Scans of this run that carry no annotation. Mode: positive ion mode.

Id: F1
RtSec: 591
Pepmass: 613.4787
msms:
  157.123: 142
  261.186: 203
  301.176: 999
  302.185: 157
  313.275: 109
  319.189: 164
  329.205: 512
  333.207: 118
  563.496: 124
  611.386: 493
  611.470: 118
  611.520: 142
  611.882: 188
  613.474: 990

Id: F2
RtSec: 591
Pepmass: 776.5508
msms:
  87.042: 594
  99.080: 299
  117.089: 999
  157.119: 311
  175.132: 572
  233.173: 314
  273.188: 456
  305.866: 319
  380.254: 350
  389.252: 483
  438.291: 336
  447.296: 516
  525.350: 485
  679.466: 364

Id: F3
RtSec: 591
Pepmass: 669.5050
msms:
  365.137: 155
  385.232: 999
  386.237: 196
  387.235: 104
  648.446: 168
  648.772: 234
  665.960: 129
  666.449: 158
  666.787: 235
  667.122: 156
  667.452: 285
  667.521: 117
  667.792: 363
  669.503: 869

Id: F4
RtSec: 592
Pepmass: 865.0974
msms:
  87.040: 89
  255.233: 157
  290.727: 65
  353.239: 61
  786.008: 68
  841.265: 61
  850.267: 71
  861.523: 91
  861.944: 71
  862.126: 178
  862.621: 152
  863.126: 83
  863.579: 333
  865.100: 999

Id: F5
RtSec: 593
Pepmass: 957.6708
msms:
  87.042: 595
  117.090: 362
  447.294: 306
  505.334: 278
  621.420: 270
  679.465: 419
  680.460: 213
  737.497: 285
  795.545: 352
  853.596: 227
  911.638: 204
  937.137: 251
  955.711: 238
  957.669: 999

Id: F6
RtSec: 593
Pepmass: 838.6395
msms:
  117.088: 58
  175.130: 55
  351.244: 47
  467.310: 57
  496.331: 73
  554.379: 59
  561.358: 62
  677.516: 89
  783.538: 61
  783.903: 59
  784.215: 104
  835.586: 73
  836.603: 49
  838.642: 999

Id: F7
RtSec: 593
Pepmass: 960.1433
msms:
  87.043: 91
  505.335: 60
  563.377: 59
  621.418: 76
  679.458: 99
  737.509: 76
  795.543: 82
  853.584: 63
  936.636: 72
  937.640: 64
  957.166: 275
  957.664: 332
  958.184: 564
  960.145: 999

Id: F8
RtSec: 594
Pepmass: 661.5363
msms:
  87.043: 89
  117.090: 140
  157.123: 67
  175.132: 104
  233.172: 92
  273.189: 91
  323.251: 71
  337.099: 87
  347.197: 82
  496.332: 97
  657.770: 161
  658.512: 190
  659.522: 717
  661.533: 999

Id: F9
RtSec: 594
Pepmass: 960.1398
msms:
  87.043: 100
  117.088: 50
  505.339: 50
  563.373: 69
  621.423: 62
  679.461: 71
  737.500: 66
  795.546: 88
  936.648: 87
  937.137: 79
  957.162: 202
  957.665: 256
  958.187: 375
  960.144: 999

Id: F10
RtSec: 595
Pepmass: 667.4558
msms:
  81.029: 86
  99.079: 79
  117.089: 143
  186.122: 72
  233.175: 84
  244.169: 101
  247.829: 107
  305.876: 129
  365.136: 85
  387.250: 74
  621.421: 79
  665.401: 71
  665.955: 78
  667.461: 999

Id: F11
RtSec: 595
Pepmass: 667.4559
msms:
  99.079: 106
  101.094: 82
  115.074: 59
  117.090: 82
  186.125: 86
  233.179: 61
  267.177: 115
  305.868: 59
  325.195: 59
  365.133: 120
  389.250: 68
  664.467: 86
  665.474: 54
  667.456: 999

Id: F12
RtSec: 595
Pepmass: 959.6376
msms:
  87.042: 204
  447.296: 65
  505.336: 89
  563.371: 69
  621.422: 54
  679.461: 57
  737.508: 62
  853.589: 68
  936.643: 116
  937.141: 85
  955.683: 56
  957.164: 297
  957.666: 327
  959.641: 999

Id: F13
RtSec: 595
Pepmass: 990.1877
msms:
  157.119: 40
  229.153: 29
  337.107: 31
  621.411: 27
  911.628: 28
  986.180: 54
  986.713: 35
  987.213: 140
  987.509: 31
  987.707: 142
  988.205: 79
  988.592: 41
  988.685: 323
  990.191: 999

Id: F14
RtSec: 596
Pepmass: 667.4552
msms:
  81.029: 55
  115.073: 47
  117.090: 114
  215.143: 48
  244.166: 45
  248.161: 38
  365.140: 44
  387.243: 55
  438.790: 37
  447.293: 43
  660.458: 39
  665.464: 73
  665.799: 41
  667.455: 999

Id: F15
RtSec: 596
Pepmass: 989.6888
msms:
  157.123: 25
  561.368: 24
  679.473: 41
  737.497: 40
  795.533: 34
  911.622: 23
  960.651: 30
  985.247: 25
  985.764: 30
  986.192: 62
  986.698: 65
  987.208: 164
  987.712: 202
  989.687: 999

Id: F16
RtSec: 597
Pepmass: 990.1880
msms:
  87.042: 28
  563.372: 30
  795.539: 32
  853.597: 23
  911.635: 33
  961.173: 33
  986.178: 26
  986.658: 25
  986.693: 25
  987.200: 107
  987.710: 177
  988.208: 71
  988.678: 280
  990.188: 999

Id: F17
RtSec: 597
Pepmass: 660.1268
msms:
  117.091: 413
  186.122: 345
  247.829: 604
  302.205: 315
  389.251: 312
  447.293: 310
  467.296: 295
  621.411: 389
  657.442: 999
  657.507: 663
  657.782: 855
  658.108: 699
  658.450: 333
  658.509: 516

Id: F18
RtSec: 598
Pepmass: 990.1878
msms:
  117.090: 32
  175.134: 18
  563.379: 20
  680.460: 13
  737.505: 21
  795.536: 16
  911.631: 15
  986.201: 27
  986.696: 42
  987.211: 150
  987.706: 169
  988.220: 98
  988.683: 234
  990.189: 999

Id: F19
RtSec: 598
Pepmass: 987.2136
msms:
  87.042: 110
  117.093: 132
  447.295: 202
  563.377: 217
  621.416: 160
  679.459: 109
  680.468: 130
  737.490: 124
  795.542: 167
  853.586: 139
  911.634: 137
  983.683: 141
  985.246: 151
  987.215: 999

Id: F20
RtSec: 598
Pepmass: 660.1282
msms:
  99.077: 194
  117.089: 328
  175.132: 219
  247.830: 452
  331.213: 211
  389.250: 373
  438.287: 236
  447.295: 278
  582.381: 236
  657.440: 815
  657.496: 544
  657.779: 999
  658.107: 636
  658.453: 395

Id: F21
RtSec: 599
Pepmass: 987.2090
msms:
  115.074: 156
  117.089: 315
  175.132: 128
  563.372: 122
  621.418: 170
  679.455: 190
  737.501: 142
  795.536: 235
  796.541: 132
  853.599: 166
  911.637: 141
  985.228: 221
  985.699: 122
  987.210: 999

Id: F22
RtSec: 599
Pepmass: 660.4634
msms:
  81.031: 513
  117.091: 604
  186.123: 680
  233.171: 604
  267.170: 379
  389.252: 577
  409.265: 335
  438.289: 354
  447.293: 332
  563.379: 373
  657.433: 939
  657.781: 790
  658.107: 999
  658.437: 329

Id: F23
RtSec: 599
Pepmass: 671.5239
msms:
  385.231: 36
  387.249: 215
  388.258: 85
  389.227: 30
  650.581: 23
  667.452: 99
  667.789: 917
  668.066: 42
  668.125: 999
  668.462: 605
  668.795: 177
  669.126: 66
  669.432: 83
  669.930: 80

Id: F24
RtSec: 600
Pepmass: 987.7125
msms:
  87.042: 195
  117.090: 133
  505.338: 149
  563.372: 146
  621.412: 125
  679.461: 215
  680.463: 142
  737.495: 192
  795.546: 167
  853.586: 137
  911.639: 108
  985.249: 109
  986.203: 228
  987.715: 999

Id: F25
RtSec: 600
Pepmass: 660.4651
msms:
  81.029: 353
  117.090: 668
  175.132: 327
  248.166: 322
  273.188: 363
  331.212: 417
  380.247: 344
  409.269: 339
  447.291: 336
  657.441: 999
  657.773: 806
  658.113: 541
  658.453: 434
  658.502: 400

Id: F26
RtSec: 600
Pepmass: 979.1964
msms:
  117.090: 214
  157.120: 156
  175.132: 206
  215.148: 133
  273.185: 149
  331.222: 115
  447.297: 134
  563.380: 113
  621.409: 107
  795.544: 146
  974.673: 324
  975.166: 999
  975.674: 404
  976.180: 246

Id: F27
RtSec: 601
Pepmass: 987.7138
msms:
  505.338: 195
  563.375: 165
  621.415: 143
  679.461: 155
  680.462: 135
  737.498: 240
  795.551: 165
  853.581: 133
  911.631: 147
  969.682: 144
  984.724: 137
  985.249: 139
  986.188: 285
  987.713: 999

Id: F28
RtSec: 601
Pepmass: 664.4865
msms:
  99.079: 591
  117.090: 999
  175.132: 779
  247.829: 654
  267.177: 602
  325.222: 493
  389.250: 600
  409.267: 787
  438.287: 502
  447.292: 915
  467.309: 579
  505.335: 606
  563.379: 717
  621.415: 675

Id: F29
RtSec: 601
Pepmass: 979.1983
msms:
  101.094: 252
  117.089: 438
  175.132: 222
  233.172: 281
  244.167: 539
  302.206: 204
  389.258: 263
  505.339: 211
  679.453: 234
  737.503: 350
  974.664: 576
  975.175: 999
  975.682: 744
  976.167: 446

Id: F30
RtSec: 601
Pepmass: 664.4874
msms:
  87.044: 477
  117.090: 999
  175.133: 748
  186.123: 706
  244.168: 512
  247.830: 665
  248.165: 543
  305.871: 521
  325.218: 500
  389.255: 557
  447.293: 701
  505.330: 460
  563.377: 515
  621.416: 742

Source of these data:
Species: Homo sapiens
Acquired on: maXis
Preparation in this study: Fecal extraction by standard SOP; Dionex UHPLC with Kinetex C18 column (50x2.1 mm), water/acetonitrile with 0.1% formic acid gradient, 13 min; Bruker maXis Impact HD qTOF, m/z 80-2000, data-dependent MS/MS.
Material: feces
Study: Danone fermentation study
MassIVE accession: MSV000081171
